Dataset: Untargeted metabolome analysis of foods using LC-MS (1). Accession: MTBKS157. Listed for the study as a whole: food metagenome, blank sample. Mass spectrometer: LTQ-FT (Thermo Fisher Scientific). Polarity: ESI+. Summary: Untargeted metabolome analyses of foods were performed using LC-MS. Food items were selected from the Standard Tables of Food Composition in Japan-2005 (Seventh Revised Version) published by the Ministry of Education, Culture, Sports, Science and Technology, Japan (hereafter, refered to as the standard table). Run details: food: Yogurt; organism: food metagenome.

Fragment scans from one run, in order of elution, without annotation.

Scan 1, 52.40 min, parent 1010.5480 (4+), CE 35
M/Z,Relative intensity (%)
1910.616,100
1988.147,99
1933.614,95
1975.529,82
1991.476,78
1982.384,76
1955.010,64
1992.414,34
1998.901,33
1966.255,28
1919.047,28
1995.059,21
1985.433,20
1954.073,18
1960.189,18
1976.689,17
1974.099,16
909.349,15
1891.791,11
1997.069,11
1858.224,10
1888.246,8

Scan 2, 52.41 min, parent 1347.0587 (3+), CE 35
M/Z,Relative intensity (%)
1964.707,100
1954.948,24
1965.830,23
1975.896,15
1944.454,11
1969.813,9
1992.274,8
1971.328,8
1984.706,7
1972.212,6
1850.675,5
1989.429,5
1982.140,5
1997.641,4
1949.948,4

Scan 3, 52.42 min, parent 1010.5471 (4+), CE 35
M/Z,Relative intensity (%)
1945.204,100
1952.589,82
1957.220,38
1953.705,25
1905.646,23
989.465,23
1993.310,19
1969.142,18
1951.429,18
1073.668,17
968.065,15
1930.392,14
1988.318,13
1980.601,12
1892.260,11
1291.997,11
1989.576,11
1979.564,9
1994.391,9
1960.925,9
1881.750,9
1976.700,8

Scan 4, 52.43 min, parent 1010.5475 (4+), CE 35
M/Z,Relative intensity (%)
1936.557,100
1998.551,85
1850.851,47
1974.415,31
1954.830,31
989.808,30
1913.173,25
1996.176,22
968.199,21
1878.364,19
1978.986,15
1951.540,13
1948.363,13
1983.295,13
1073.724,12
1947.678,12
1074.563,12
1972.479,11
1183.967,11
1945.266,9
1887.043,9
1988.882,8

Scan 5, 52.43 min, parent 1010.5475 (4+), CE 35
M/Z,Relative intensity (%)
1885.115,100
1984.181,68
1904.106,57
1948.273,43
1954.150,33
1991.291,31
1995.081,31
1997.309,26
1992.948,18
1898.480,15
1817.065,15
1985.460,14
1911.199,13
1967.871,13
1927.956,10
909.582,9
1973.924,9
1964.968,8
1955.305,8
1919.901,7
1971.750,7
1993.926,7

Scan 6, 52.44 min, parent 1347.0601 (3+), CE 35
M/Z,Relative intensity (%)
1981.229,100
1953.557,97
1986.698,78
1969.736,63
1937.155,58
1894.701,51
1934.051,50
1867.881,46
1930.347,46
1876.016,41
1978.698,39
1946.617,37
1951.320,37
1896.656,36
1959.467,32
1987.501,29
1483.804,27
1967.909,25
1983.824,24
1926.823,20
1975.580,20
1938.964,18

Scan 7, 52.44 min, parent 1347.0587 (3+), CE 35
M/Z,Relative intensity (%)
1915.634,100
1991.169,85
1971.742,69
1982.276,68
1919.869,47
1892.665,35
1881.484,31
1999.521,29
1989.497,26
1968.909,25
1985.005,24
1924.544,23
1812.149,21
1977.067,18
1958.612,18
1963.154,17
1835.082,16
1978.828,15
1987.017,15
1983.318,12
1992.695,12
1905.510,11

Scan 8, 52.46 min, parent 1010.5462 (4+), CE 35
M/Z,Relative intensity (%)
1990.406,100
1987.323,52
1991.400,52
1981.180,37
1967.602,36
1984.220,36
1944.244,36
1958.659,25
1957.826,22
1894.896,19
1979.179,17
1973.676,17
1916.231,17
1999.433,17
1949.690,14
1961.626,14
1942.505,13
1974.716,13
1997.612,13
1976.659,12
1906.786,11
1996.730,11

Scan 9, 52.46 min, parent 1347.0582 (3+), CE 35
M/Z,Relative intensity (%)
1980.488,100
1955.337,70
1959.571,34
1981.481,27
1964.585,26
1875.698,24
1983.664,24
1970.019,24
1920.709,22
1997.835,22
1986.985,19
1902.863,17
1995.520,16
1972.235,15
1973.385,13
1951.952,13
1938.196,13
1945.527,10
1989.728,9
1852.314,8
1935.964,8
1917.016,8

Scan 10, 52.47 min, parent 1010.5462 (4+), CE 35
M/Z,Relative intensity (%)
989.939,100
968.764,57
1073.601,48
1032.684,32
968.100,31
1984.661,25
1074.601,23
1929.873,22
1956.113,22
1988.476,19
1989.546,17
1484.031,16
1292.722,13
1993.788,12
1922.088,10
1975.739,9
1184.185,9
1936.022,9
1053.370,9
1963.589,8
1997.142,6
957.375,6

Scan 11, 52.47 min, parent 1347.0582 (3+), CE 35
M/Z,Relative intensity (%)
1993.424,100
1987.767,51
1996.796,48
1981.641,46
1947.329,41
1972.608,40
1873.445,38
1937.484,32
1961.411,30
1971.729,29
1913.177,28
1843.040,20
1975.629,18
1995.745,18
1859.838,17
1986.908,17
1999.110,16
1978.452,15
1902.695,13
1011.978,13
1887.659,12
1912.277,12

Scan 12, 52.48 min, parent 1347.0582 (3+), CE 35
M/Z,Relative intensity (%)
1977.503,100
1953.520,31
1998.414,29
1999.495,28
1970.214,27
1915.534,25
1952.516,20
1991.914,20
1980.953,10
1925.780,10
1961.782,8
1898.179,8
1954.918,8
1926.682,7
1986.882,7
1995.742,7
1866.950,7
1990.823,6
1965.955,6
1979.539,6
1984.716,6
1802.358,5

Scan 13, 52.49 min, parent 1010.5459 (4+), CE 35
M/Z,Relative intensity (%)
968.396,100
989.894,86
1978.004,72
1988.154,45
1073.529,45
1971.572,41
1074.643,29
1949.632,24
1032.578,23
1483.985,21
1981.826,16
1974.351,16
1292.468,14
1996.293,14
969.154,13
1033.604,12
1897.040,11
1053.839,11
1975.575,11
1932.845,11
1955.898,10
1935.216,10

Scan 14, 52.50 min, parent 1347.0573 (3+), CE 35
M/Z,Relative intensity (%)
1978.151,100
1981.809,49
1987.376,21
1974.445,18
1944.445,17
1979.694,16
1484.337,14
1990.498,14
1939.268,12
1971.914,10
1953.145,10
1997.496,10
1789.224,9
1976.488,9
1985.708,9
1935.217,9
1073.548,8
1999.155,8
1483.676,8
1968.249,7
1952.184,7
1903.335,6

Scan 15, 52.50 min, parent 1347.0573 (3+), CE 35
M/Z,Relative intensity (%)
1972.843,100
1965.330,91
1935.610,89
1963.946,87
1967.825,81
1975.592,67
1999.626,58
1998.073,54
1908.638,54
1983.383,53
1934.299,46
1995.767,43
1986.016,42
1911.365,42
1869.000,41
1993.015,39
1924.642,38
1989.641,37
1933.090,35
1993.722,34
1990.356,31
1984.549,30

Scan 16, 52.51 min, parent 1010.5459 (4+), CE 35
M/Z,Relative intensity (%)
1991.419,100
1981.178,58
1973.038,55
1977.658,32
1997.844,27
1964.158,21
1990.580,21
1941.376,20
1907.903,19
1905.439,16
1973.811,16
1900.772,14
1897.298,14
1998.752,12
1984.928,12
1942.716,11
1993.401,10
1967.543,10
1962.595,9
1948.221,9
1958.627,8
1975.090,7

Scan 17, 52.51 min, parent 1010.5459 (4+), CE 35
M/Z,Relative intensity (%)
1993.693,100
1881.700,28
1986.684,22
990.489,20
969.394,19
968.434,19
1977.880,18
1917.535,13
1073.463,12
1946.172,12
1074.478,11
1913.096,11
1937.965,11
1997.432,10
1960.554,10
1983.861,10
1948.137,9
1075.453,8
1979.373,8
1950.359,7
989.824,7
1907.474,7

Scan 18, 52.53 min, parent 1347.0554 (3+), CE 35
M/Z,Relative intensity (%)
1987.358,100
1970.275,95
1976.682,84
1940.815,77
1980.671,76
1961.821,58
1982.700,57
1994.907,55
1967.246,52
1988.476,51
1973.670,48
1845.076,43
1924.911,40
1971.279,38
1484.018,36
1932.421,35
1935.989,33
1945.125,32
1997.031,31
1931.240,29
1959.997,26
1986.020,25

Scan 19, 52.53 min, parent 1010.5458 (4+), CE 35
M/Z,Relative intensity (%)
989.949,100
1982.641,81
968.579,72
1924.950,64
1073.510,62
1994.768,43
1990.473,41
1988.929,34
1936.344,29
1032.601,26
969.485,24
1977.468,24
1053.294,23
1074.580,21
1292.266,21
1033.799,20
967.890,20
1980.768,20
990.670,20
1895.047,20
1956.577,19
1959.870,19

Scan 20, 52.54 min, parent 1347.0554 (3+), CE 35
M/Z,Relative intensity (%)
1979.875,100
1989.563,64
1984.392,49
1903.565,39
1986.290,33
1950.306,26
1996.027,26
1992.071,23
1948.850,22
1833.348,20
1969.111,20
1997.731,20
1936.600,16
1073.706,15
1994.909,15
1484.492,15
1965.244,14
1968.108,14
1907.311,13
1944.922,12
1915.326,12
1946.328,11

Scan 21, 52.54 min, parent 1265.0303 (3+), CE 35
M/Z,Relative intensity (%)
1984.901,100
1989.852,63
1955.363,47
1998.507,34
1951.561,30
1967.492,19
1964.088,19
1972.415,19
1994.703,16
1922.280,14
1996.481,13
1954.647,9
1970.496,9
1885.400,8
1947.522,8
1976.207,7
1859.214,5
1968.709,5
1995.685,5
1983.464,5
1903.328,5
1943.984,5

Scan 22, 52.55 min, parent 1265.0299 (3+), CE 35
M/Z,Relative intensity (%)
1993.815,100
1938.031,78
1941.011,74
1997.391,43
1982.969,35
1984.109,34
1994.544,33
1929.442,17
1980.987,17
1898.207,15
1988.392,15
1953.269,14
1866.212,13
1960.431,12
1999.043,10
1803.703,10
1918.914,10
1927.270,8
1970.101,8
1933.096,7
1974.678,7
1976.719,7

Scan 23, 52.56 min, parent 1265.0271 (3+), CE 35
M/Z,Relative intensity (%)
1998.919,100
1991.297,91
1985.522,88
1955.794,86
1951.060,68
1867.714,64
1947.483,63
1989.234,62
1983.153,59
1996.127,49
1945.063,49
1974.748,44
1967.402,43
1952.862,42
1997.817,40
1989.908,38
1948.542,30
1863.958,30
1885.993,30
1929.752,27
1962.547,24
1977.369,22

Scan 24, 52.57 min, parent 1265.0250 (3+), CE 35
M/Z,Relative intensity (%)
1980.784,100
1984.788,60
1993.179,49
1983.811,47
1916.088,39
1978.694,31
1969.339,29
1861.210,28
1941.118,24
1995.046,20
1966.713,17
1986.241,17
1992.074,17
1934.870,15
1961.151,13
1926.089,12
1937.589,11
1944.982,10
1974.620,10
1891.925,10
1938.713,10
1990.328,10

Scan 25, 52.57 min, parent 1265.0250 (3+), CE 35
M/Z,Relative intensity (%)
1997.129,100
1938.170,36
1959.514,30
1972.848,19
1952.846,17
1965.670,16
1941.370,14
1970.884,13
1971.502,13
1977.807,13
1980.651,12
827.533,12
1986.917,12
1885.640,10
1983.855,9
1871.089,9
1955.631,9
1974.114,9
1949.924,9
1935.646,8
1924.258,8
1957.028,7

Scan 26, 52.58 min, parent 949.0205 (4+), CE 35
M/Z,Relative intensity (%)
1998.700,100
1993.946,31
989.807,29
1484.365,28
1925.273,26
968.001,21
827.491,21
1948.222,19
1997.193,19
1881.731,17
968.613,17
1032.597,15
1897.379,14
1183.791,14
956.563,13
1984.131,13
1918.367,12
926.661,12
1950.787,11
1951.540,10
930.397,10
1982.403,10

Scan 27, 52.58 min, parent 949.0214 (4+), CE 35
M/Z,Relative intensity (%)
1991.149,100
1948.981,60
1994.325,32
1985.041,29
1961.121,27
1997.105,25
1995.131,24
1959.720,21
1987.981,18
1977.082,12
1979.115,11
1900.364,11
1978.082,11
1906.369,10
1992.118,10
1894.567,9
1998.922,9
1953.592,8
1965.746,8
1998.126,7
1907.556,7
1969.099,6

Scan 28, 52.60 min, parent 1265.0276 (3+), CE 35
M/Z,Relative intensity (%)
1970.544,100
1928.540,100
1955.392,50
1892.161,48
1983.940,46
1976.272,35
1948.983,34
1949.845,30
1901.873,23
1953.519,17
1965.781,17
1941.665,15
1957.050,14
1982.843,13
1952.148,13
1993.699,13
1900.888,12
1991.020,12
1594.698,12
1248.005,11
1875.579,10
1991.982,10

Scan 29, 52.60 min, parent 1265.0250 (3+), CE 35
M/Z,Relative intensity (%)
1980.263,100
1951.197,41
1990.851,35
1999.812,34
1988.732,31
1986.682,29
1991.955,21
1940.740,17
1989.791,16
1957.305,16
1835.213,13
1971.084,13
1997.213,13
1925.632,12
1984.891,9
1945.156,8
1864.443,8
1934.971,8
1923.067,7
1996.299,7
1978.061,6
1953.358,6

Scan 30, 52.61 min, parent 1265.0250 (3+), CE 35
M/Z,Relative intensity (%)
1988.504,100
1484.077,76
1775.436,66
1996.326,58
1966.541,51
1997.433,51
1943.175,49
1948.839,45
1986.464,45
1940.043,42
1937.299,40
1983.572,38
1929.433,33
1958.847,29
1916.067,27
827.570,26
1816.052,26
1922.292,25
1990.690,24
1934.980,23
968.466,21
1972.294,18

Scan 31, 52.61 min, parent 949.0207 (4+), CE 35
M/Z,Relative intensity (%)
968.277,100
1993.917,99
989.717,55
827.516,37
1975.745,36
1483.999,36
1184.169,33
1991.930,30
1987.753,29
1995.246,23
1985.662,22
1183.461,21
1032.520,18
583.380,18
1177.944,15
1894.619,15
1990.110,14
1286.958,13
1971.191,13
1033.594,13
929.912,13
1995.981,13

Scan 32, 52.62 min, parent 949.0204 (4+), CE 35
M/Z,Relative intensity (%)
1960.887,100
1961.505,83
1988.516,63
1991.092,52
1916.947,50
1972.736,49
1994.449,41
1834.531,40
1958.429,34
1993.149,33
1956.946,31
1966.976,30
1780.658,29
1921.796,26
1963.390,22
1997.859,22
1979.966,20
1877.638,19
1947.711,19
1999.299,18
1922.979,17
1950.433,17

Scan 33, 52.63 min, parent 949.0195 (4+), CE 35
M/Z,Relative intensity (%)
967.993,100
968.798,96
989.703,96
1183.772,95
1484.197,60
827.586,56
929.817,53
1032.535,50
930.471,49
1934.078,48
1993.027,48
1986.103,37
583.463,36
1614.885,34
1286.990,32
1992.202,30
1939.872,29
1995.819,28
1782.798,28
1482.692,26
1033.742,24
1956.659,23

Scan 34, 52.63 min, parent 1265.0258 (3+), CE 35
M/Z,Relative intensity (%)
1972.856,100
1940.201,49
1998.069,43
1970.411,36
1976.067,28
1484.191,26
1977.765,26
1992.693,24
1995.649,22
1920.111,21
1921.187,21
1996.990,18
1983.653,17
1917.165,17
1963.622,17
1982.818,16
1945.692,12
1974.033,12
1924.273,11
1994.354,10
1483.590,9
1803.725,8

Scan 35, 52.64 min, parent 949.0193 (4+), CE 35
M/Z,Relative intensity (%)
1982.917,100
1887.917,65
1928.276,44
1972.765,33
1993.825,23
1997.875,22
1946.694,20
1869.749,17
1948.594,12
1915.277,12
1986.798,12
1936.778,11
1978.204,10
927.808,10
1949.401,10
1940.278,10
1971.121,10
1999.304,9
1935.383,9
1957.954,9
1974.517,8
1966.413,7

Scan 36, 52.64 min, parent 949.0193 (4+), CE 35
M/Z,Relative intensity (%)
968.254,100
1996.782,56
989.674,48
827.514,46
1483.988,44
1032.578,38
1183.760,32
1934.928,24
583.432,22
1482.796,18
1861.628,18
1071.541,17
1614.853,15
930.663,13
1936.031,12
926.442,12
929.954,11
828.557,11
1944.899,11
707.446,11
1286.822,10
1994.944,10

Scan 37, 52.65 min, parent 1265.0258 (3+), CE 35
M/Z,Relative intensity (%)
1484.787,100
827.501,88
1483.924,80
1775.702,60
1995.744,39
1935.966,38
1987.074,35
1032.654,31
1434.727,30
968.711,28
1766.892,24
828.536,24
1959.951,23
1934.932,23
1964.057,21
1993.826,19
1949.544,18
1937.121,18
1475.190,14
1980.054,14
1962.419,13
926.467,13

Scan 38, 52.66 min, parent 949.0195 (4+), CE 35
M/Z,Relative intensity (%)
968.219,100
827.498,63
1484.079,46
1032.652,40
989.501,40
990.106,34
1184.081,28
1971.017,27
1482.690,23
930.008,22
583.446,20
1071.505,19
1976.102,18
1614.825,17
1287.307,13
1183.478,12
1033.631,11
1934.841,11
1966.484,10
1434.260,10
1484.924,10
926.392,9

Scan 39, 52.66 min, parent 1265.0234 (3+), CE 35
M/Z,Relative intensity (%)
1484.065,100
1985.122,74
1976.544,68
827.534,67
1484.866,54
1994.807,44
1775.436,38
828.508,32
1936.031,30
1766.650,26
1993.497,25
968.263,25
1892.629,24
1434.566,21
1935.391,19
1997.240,18
1949.207,17
1959.629,16
583.390,16
1071.583,15
1999.464,15
1475.781,14

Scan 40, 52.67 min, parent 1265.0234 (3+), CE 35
M/Z,Relative intensity (%)
1974.214,100
1918.939,54
1980.974,52
1971.810,47
1978.092,36
1837.396,35
1975.182,35
1961.764,33
1953.869,32
1892.640,30
1976.536,28
1984.655,25
1949.984,24
1992.969,22
1977.294,19
1947.476,19
1889.094,16
1987.508,15
1986.436,14
1862.066,12
1972.839,11
1999.517,11

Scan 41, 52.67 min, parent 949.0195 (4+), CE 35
M/Z,Relative intensity (%)
989.819,100
968.110,79
968.755,70
1183.985,59
827.500,48
1483.904,44
1032.572,41
930.161,31
1484.741,29
956.733,19
583.467,19
1614.862,19
1482.710,18
828.584,17
1033.570,17
1287.402,15
1475.309,15
1935.970,14
926.441,14
1071.534,13
933.694,12
1934.995,12

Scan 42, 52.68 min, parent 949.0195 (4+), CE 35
M/Z,Relative intensity (%)
1997.286,100
1979.115,87
1949.438,69
1995.574,64
1943.223,58
1937.478,54
1914.349,50
1907.770,41
1961.027,41
1941.905,38
1800.825,38
927.226,34
1984.037,31
1951.960,30
1990.523,29
1865.563,26
1974.577,25
1977.458,20
1946.594,18
940.206,18
1918.444,17
1999.457,17

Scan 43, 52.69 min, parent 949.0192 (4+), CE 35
M/Z,Relative intensity (%)
1964.440,100
968.028,96
989.688,72
827.535,63
1483.939,60
1032.649,59
968.641,56
1183.837,42
583.479,33
930.136,31
1924.988,28
1482.791,22
1935.079,18
1474.925,18
1614.915,18
1959.645,18
933.675,18
1286.728,18
1177.913,18
1033.761,17
1071.675,17
1484.784,16

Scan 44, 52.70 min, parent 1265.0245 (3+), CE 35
M/Z,Relative intensity (%)
1928.801,100
1983.961,81
1931.043,77
1993.696,62
1986.177,53
1930.267,39
1987.181,37
1989.454,35
1980.681,30
1978.487,25
1942.641,20
1965.158,19
1979.548,17
1952.605,17
1941.916,16
1932.630,16
1967.680,16
1872.209,16
1968.439,14
1961.438,14
1946.255,13
1992.339,13

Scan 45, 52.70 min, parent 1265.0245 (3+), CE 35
M/Z,Relative intensity (%)
1484.484,100
827.452,50
1935.149,37
1434.774,28
828.580,22
1483.668,22
1775.316,21
1936.137,18
968.285,18
1993.934,17
1775.991,14
1475.346,14
1982.109,13
1071.481,13
1858.903,13
1860.240,12
1032.636,12
930.209,12
1936.934,11
1909.610,11
926.597,10
1766.423,10

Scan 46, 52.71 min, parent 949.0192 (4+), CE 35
M/Z,Relative intensity (%)
968.314,100
989.767,76
827.489,50
1183.954,42
1032.602,41
1483.957,32
1484.719,28
930.171,28
583.430,22
1033.702,19
1934.938,18
1989.026,16
1071.422,15
1482.727,15
1935.978,14
926.444,13
1978.362,13
956.772,12
828.529,12
1183.344,11
1942.648,11
933.625,11

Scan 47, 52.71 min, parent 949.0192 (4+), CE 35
M/Z,Relative intensity (%)
1998.658,100
1995.279,36
1931.026,26
1968.317,23
1967.366,22
1973.276,19
1988.189,18
1917.593,17
1921.095,15
1993.824,15
1964.636,15
1996.808,12
1873.959,12
1999.540,11
1941.923,10
1922.555,10
1977.861,10
1971.037,8
1995.942,7
1904.939,7
1901.753,7
1932.707,6

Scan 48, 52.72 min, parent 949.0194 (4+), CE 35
M/Z,Relative intensity (%)
989.797,100
968.658,65
967.994,62
827.508,59
1483.965,54
1032.608,48
1988.306,42
1183.810,40
1998.935,26
1484.804,24
583.465,20
1184.473,20
930.009,19
1997.619,19
1965.805,18
828.464,18
1033.711,18
1614.819,17
1482.577,17
1286.680,15
926.466,15
1935.951,14

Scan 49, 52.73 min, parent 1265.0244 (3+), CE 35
M/Z,Relative intensity (%)
1974.266,100
1991.932,49
1943.262,44
1973.027,41
1986.956,39
1961.041,37
1901.783,36
1990.976,32
1975.761,29
1946.344,27
1955.676,25
1836.917,23
1890.958,23
1960.312,23
1979.255,21
1983.331,18
1959.322,17
1998.573,17
1968.062,16
1927.030,16
1832.562,16
1925.933,15

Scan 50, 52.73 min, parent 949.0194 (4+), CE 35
M/Z,Relative intensity (%)
1982.187,100
1938.880,57
1969.202,52
1881.615,51
1995.026,44
1936.215,43
1984.195,43
1917.488,38
1902.262,36
1999.107,35
1996.803,33
1997.518,32
1948.749,31
1962.000,29
1974.975,29
1958.194,25
1967.111,23
1988.012,19
1959.111,17
1979.461,17
1971.850,16
1946.603,16

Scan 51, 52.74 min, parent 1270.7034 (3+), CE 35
M/Z,Relative intensity (%)
1968.873,100
1993.849,96
1966.980,73
1942.027,60
1985.387,50
1990.102,48
1906.565,43
1964.068,33
1995.562,32
1983.866,31
1982.911,29
1979.208,27
1954.534,25
1969.683,23
1999.680,23
1975.221,22
1961.869,21
1911.189,21
1970.405,20
1898.404,20
1896.678,19
1934.244,19

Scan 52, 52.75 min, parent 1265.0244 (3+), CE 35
M/Z,Relative intensity (%)
1484.198,100
827.477,82
1485.013,81
1976.540,63
1776.117,49
968.465,37
828.517,35
1435.272,31
1936.013,30
1935.056,29
1766.805,22
1032.625,21
1936.980,19
969.290,18
1859.953,18
926.546,17
1475.430,17
1925.065,13
1033.634,12
1482.910,12
1860.962,12
1071.551,10

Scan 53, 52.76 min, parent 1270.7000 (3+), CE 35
M/Z,Relative intensity (%)
1992.961,100
1989.880,83
1979.480,37
1999.006,37
1988.018,27
1989.076,18
1997.051,15
1984.103,15
1971.060,13
1997.772,12
1950.866,12
1994.552,11
1956.440,11
1980.582,11
1916.756,10
1937.744,10
1914.551,8
1944.724,8
1952.837,8
1971.754,8
1961.612,7
1253.345,7

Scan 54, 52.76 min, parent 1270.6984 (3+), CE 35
M/Z,Relative intensity (%)
1983.839,100
1981.190,77
1994.041,69
1963.602,61
1998.252,45
1984.917,42
1969.357,41
1990.963,29
1989.695,26
1975.724,25
1968.459,24
1999.200,22
1926.316,22
1945.853,21
1952.029,20
1988.982,20
1958.244,18
1978.112,18
1922.776,18
1966.795,17
1992.129,17
1948.285,15

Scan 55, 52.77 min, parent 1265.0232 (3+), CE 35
M/Z,Relative intensity (%)
1484.630,100
827.477,48
1991.443,34
1776.165,31
828.549,26
1934.777,25
1936.020,24
1766.754,22
1483.735,21
1032.645,18
1475.521,17
968.434,16
1936.953,15
1883.602,13
1775.393,12
1938.779,12
1434.547,11
1482.943,10
1485.676,10
926.612,8
1033.645,7
1711.686,6

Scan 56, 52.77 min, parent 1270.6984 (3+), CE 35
M/Z,Relative intensity (%)
1999.066,100
1990.429,18
1959.856,17
1956.044,16
1982.595,14
1940.516,13
1921.692,12
1917.113,11
1938.939,9
1941.985,9
1973.052,8
1987.937,8
1925.068,7
1992.179,7
1934.714,7
1963.782,7
1995.245,6
1910.822,6
1976.018,6
1914.211,5
1818.129,4
1874.006,4

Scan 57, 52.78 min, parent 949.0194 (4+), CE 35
M/Z,Relative intensity (%)
968.326,100
989.665,66
1184.204,61
827.575,50
1484.087,50
990.319,43
969.126,41
1032.622,40
930.304,36
1994.369,31
1033.737,29
1484.899,29
583.421,28
1936.039,21
828.619,19
1287.396,19
1614.897,18
1482.640,17
933.741,17
1178.365,16
1935.073,15
1970.038,15

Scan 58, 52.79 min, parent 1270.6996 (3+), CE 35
M/Z,Relative intensity (%)
1971.486,100
1993.318,74
1984.683,69
1999.745,63
1986.758,59
1912.631,56
1992.355,50
1949.293,44
1899.273,36
1963.822,36
1908.876,34
1961.905,33
1961.148,28
1976.711,27
1987.969,27
1935.767,24
1998.522,23
1860.222,22
1996.733,21
1950.724,21
1978.825,20
1126.930,17

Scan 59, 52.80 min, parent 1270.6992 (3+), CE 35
M/Z,Relative intensity (%)
1960.936,100
1985.188,71
1984.125,66
1930.299,58
1887.510,55
1965.768,41
1875.639,40
1946.085,35
1901.453,26
1929.322,25
1979.768,24
1998.451,23
1960.053,18
1937.031,17
1896.074,16
1987.388,15
1914.402,15
1958.067,14
1815.641,14
1304.484,14
1990.634,13
772.143,13

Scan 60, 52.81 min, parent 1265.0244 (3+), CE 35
M/Z,Relative intensity (%)
1484.969,100
1484.077,82
827.473,66
1776.089,48
1936.104,40
1989.347,34
968.729,33
828.483,30
1475.368,24
1032.588,21
1435.477,20
1766.719,19
1979.544,18
1711.978,17
1935.205,17
1860.057,16
926.509,15
1775.410,14
1937.140,13
1993.574,13
1033.683,13
1977.971,12
